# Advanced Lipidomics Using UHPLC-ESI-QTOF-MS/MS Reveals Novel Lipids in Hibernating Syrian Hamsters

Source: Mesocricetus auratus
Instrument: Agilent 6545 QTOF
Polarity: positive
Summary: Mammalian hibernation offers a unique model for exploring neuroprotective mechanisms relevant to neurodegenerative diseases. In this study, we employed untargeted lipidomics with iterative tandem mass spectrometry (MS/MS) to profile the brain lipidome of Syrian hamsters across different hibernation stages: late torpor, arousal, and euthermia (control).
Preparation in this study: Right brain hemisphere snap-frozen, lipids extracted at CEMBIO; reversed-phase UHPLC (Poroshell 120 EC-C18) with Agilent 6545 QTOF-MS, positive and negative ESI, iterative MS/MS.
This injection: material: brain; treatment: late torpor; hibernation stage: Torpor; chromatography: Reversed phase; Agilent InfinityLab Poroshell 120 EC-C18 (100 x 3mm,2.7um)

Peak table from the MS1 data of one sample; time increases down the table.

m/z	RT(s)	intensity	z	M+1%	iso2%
383.328	165	4.7e2	-	-	-
530.324	166	1.5e3	-	-	-
491.211	166	8.3e2	-	-	-
442.292	167	2.1e3	-	-	-
580.408	167	1.8e3	1	38	-
469.230	167	1.4e3	1	29	-
327.289	167	1.1e3	-	-	-
275.258	167	9.2e2	-	-	-
626.340	167	8.8e2	-	-	-
114.111	167	5.7e2	-	-	-
406.343	168	3.4e3	1	25	-
104.107	168	3.2e3	-	-	-
348.289	168	3.0e3	1	31	-
447.248	168	2.6e3	1	25	-
138.055	168	4.6e2	-	-	-
324.289	169	7.0e2	-	-	-
382.343	169	5.0e2	-	-	-
572.371	170	1.3e3	1	42	-
583.324	172	2.1e3	1	25	-
524.272	173	2.0e3	1	38	-
606.274	173	6.2e2	-	-	-
462.290	174	6.6e2	-	-	-
552.307	175	1.1e3	-	-	-
570.278	175	8.9e2	-	-	-
236.149	175	4.5e2	-	-	-
548.296	176	1.4e3	-	-	-
315.253	176	8.5e2	-	-	-
574.289	176	6.1e2	-	-	-
715.490	176	5.5e2	-	-	-
411.377	176	4.5e2	-	-	-
115.092	176	4.5e2	-	-	-
420.310	178	2.7e3	1	26	-
403.284	178	1.0e3	-	-	-
371.163	178	8.3e2	-	-	-
404.236	179	6.2e2	-	-	-
378.329	180	5.0e2	-	-	-
127.074	180	4.9e2	-	-	-
435.334	181	6.1e2	-	-	-
760.578	182	5.8e2	-	-	-
352.320	182	5.6e2	-	-	-
403.233	183	1.9e3	-	-	-
416.349	183	1.1e3	-	-	-
510.355	183	1.1e3	-	-	-
650.438	183	5.5e2	-	-	-
401.266	184	3.4e3	1	27	-
409.328	184	1.9e3	-	-	-
357.147	184	7.8e2	-	-	-
396.311	184	7.7e2	-	-	-
595.202	185	2.9e3	1	51	-
461.286	185	2.1e3	-	-	-
467.383	185	1.5e3	-	-	-
537.148	185	9.0e2	-	-	-
273.185	185	8.6e2	-	-	-
482.261	185	7.0e2	-	-	-
174.149	185	5.4e2	-	-	-
270.315	185	5.0e2	-	-	-
159.034	185	4.6e2	-	-	-
460.280	186	1.1e3	-	-	-
716.551	186	8.5e2	1	48	-
385.178	186	6.7e2	-	-	-
171.157	186	6.5e2	-	-	-
465.331	187	6.0e2	-	-	-
658.510	188	1.5e3	-	-	-
412.389	188	1.5e3	-	-	-
312.362	188	1.1e3	1	29	-
385.300	188	5.4e2	-	-	-
468.308	188	4.9e2	-	-	-
672.525	189	1.2e3	-	-	-
440.312	189	6.5e2	-	-	-
172.097	189	5.8e2	-	-	-
352.975	189	4.7e2	-	-	-
506.323	190	4.8e2	-	-	-
286.275	191	1.0e3	-	-	-
358.343	192	1.0e3	-	-	-
628.499	193	1.6e3	1	44	-
498.462	193	1.1e3	-	-	-
263.081	193	6.1e2	-	-	-
144.102	193	5.1e2	-	-	-
272.944	193	5.0e2	-	-	-
486.296	194	2.0e3	-	-	-
508.276	194	1.2e3	-	-	-
659.511	194	6.7e2	-	-	-
466.368	194	5.0e2	-	-	-
338.256	194	4.6e2	-	-	-
137.107	194	4.6e2	-	-	-
584.473	195	2.3e3	1	40	-
421.359	195	6.0e2	-	-	-
338.253	195	4.6e2	-	-	-
416.349	196	2.2e3	-	-	-
180.978	196	4.9e2	-	-	-
385.301	196	4.9e2	-	-	-
524.371	197	3.2e3	1	37	-
428.374	197	2.6e3	-	-	-
140.069	197	5.4e2	-	-	-
457.410	197	4.9e2	-	-	-
212.200	197	4.5e2	-	-	-
354.336	198	1.8e3	1	32	-
439.382	199	1.7e3	-	-	-
541.451	199	1.2e3	1	31	-
319.284	199	6.6e2	-	-	-
288.924	199	5.0e2	-	-	-
400.377	200	9.5e2	-	-	-
336.323	200	8.1e2	-	-	-
101.096	200	6.6e2	-	-	-
234.917	200	4.9e2	-	-	-
427.303	200	4.8e2	-	-	-
256.264	200	4.7e2	-	-	-
171.155	201	7.5e2	-	-	-
422.352	201	4.7e2	-	-	-
542.425	201	4.7e2	-	-	-
463.316	202	9.1e2	-	-	-
169.134	202	5.2e2	-	-	-
320.293	202	4.6e2	-	-	-
384.358	203	3.2e3	-	-	-
377.329	203	1.5e3	-	-	-
504.308	203	8.5e2	-	-	-
348.288	203	7.9e2	-	-	-
526.289	203	6.2e2	-	-	-
383.329	203	4.8e2	-	-	-
498.400	203	4.7e2	-	-	-
427.389	204	1.4e3	-	-	-
454.390	204	6.4e2	-	-	-
440.384	204	4.8e2	-	-	-
389.320	204	4.5e2	-	-	-
353.266	205	2.2e3	-	-	-
350.326	205	1.4e3	-	-	-
485.441	205	7.5e2	-	-	-
369.240	205	7.1e2	-	-	-
264.159	205	4.4e2	-	-	-
434.373	206	1.2e3	-	-	-
376.320	206	7.9e2	-	-	-
328.321	206	6.7e2	-	-	-
152.144	206	5.3e2	-	-	-
395.356	207	1.1e3	-	-	-
528.436	207	5.1e2	-	-	-
521.337	207	5.0e2	-	-	-
546.353	208	2.9e3	-	-	-
286.275	208	6.4e2	-	-	-
190.125	208	5.5e2	-	-	-
347.315	208	5.2e2	-	-	-
372.327	208	4.6e2	-	-	-
104.107	209	2.7e3	-	-	-
508.339	209	9.5e2	-	-	-
409.372	209	9.5e2	-	-	-
282.279	210	5.9e2	-	-	-
454.399	212	6.7e2	-	-	-
275.258	212	5.9e2	-	-	-
166.086	212	5.1e2	-	-	-
533.343	212	5.0e2	-	-	-
313.274	213	3.5e3	-	-	-
749.477	213	2.2e3	-	-	-
348.311	213	1.9e3	1	34	-
395.305	213	1.6e3	1	37	-
409.320	213	1.6e3	1	25	-
429.289	213	1.1e3	-	-	-
204.123	213	5.0e2	-	-	-
341.291	213	4.8e2	-	-	-
726.603	214	2.5e3	-	-	-
691.529	214	1.7e3	-	-	-
435.265	214	1.5e3	1	36	-
608.290	214	1.2e3	-	-	-
423.337	214	1.2e3	-	-	-
429.253	214	1.0e3	-	-	-
714.234	214	1.0e3	-	-	-
333.299	214	6.6e2	-	-	-
141.113	214	6.6e2	-	-	-
437.352	214	5.8e2	-	-	-
415.273	214	5.3e2	-	-	-
123.117	214	5.0e2	-	-	-
127.074	214	4.7e2	-	-	-
586.466	214	4.5e2	-	-	-
258.279	214	4.5e2	-	-	-
550.386	215	3.5e3	1	31	-
541.393	215	6.6e2	-	-	-
381.340	215	5.9e2	-	-	-
389.321	216	4.8e2	-	-	-
493.362	216	4.6e2	-	-	-
179.117	217	4.7e2	-	-	-
391.350	218	1.7e3	1	34	-
361.365	218	4.6e2	-	-	-
248.899	218	4.4e2	-	-	-
256.300	219	5.1e2	-	-	-
552.305	219	4.5e2	-	-	-
508.340	220	3.2e3	1	35	-
559.426	220	5.3e2	-	-	-
303.288	220	4.9e2	-	-	-
689.519	220	4.7e2	-	-	-
530.323	221	7.9e2	-	-	-
497.424	222	1.4e3	-	-	-
379.282	222	1.4e3	-	-	-
388.394	223	3.5e3	-	-	-
379.281	223	1.6e3	-	-	-
103.955	223	4.8e2	-	-	-
226.181	224	1.5e3	-	-	-
211.169	224	1.1e3	-	-	-
109.101	224	6.9e2	-	-	-
270.243	224	5.9e2	-	-	-
244.190	224	5.5e2	-	-	-
170.118	224	4.8e2	-	-	-
436.395	224	4.4e2	-	-	-
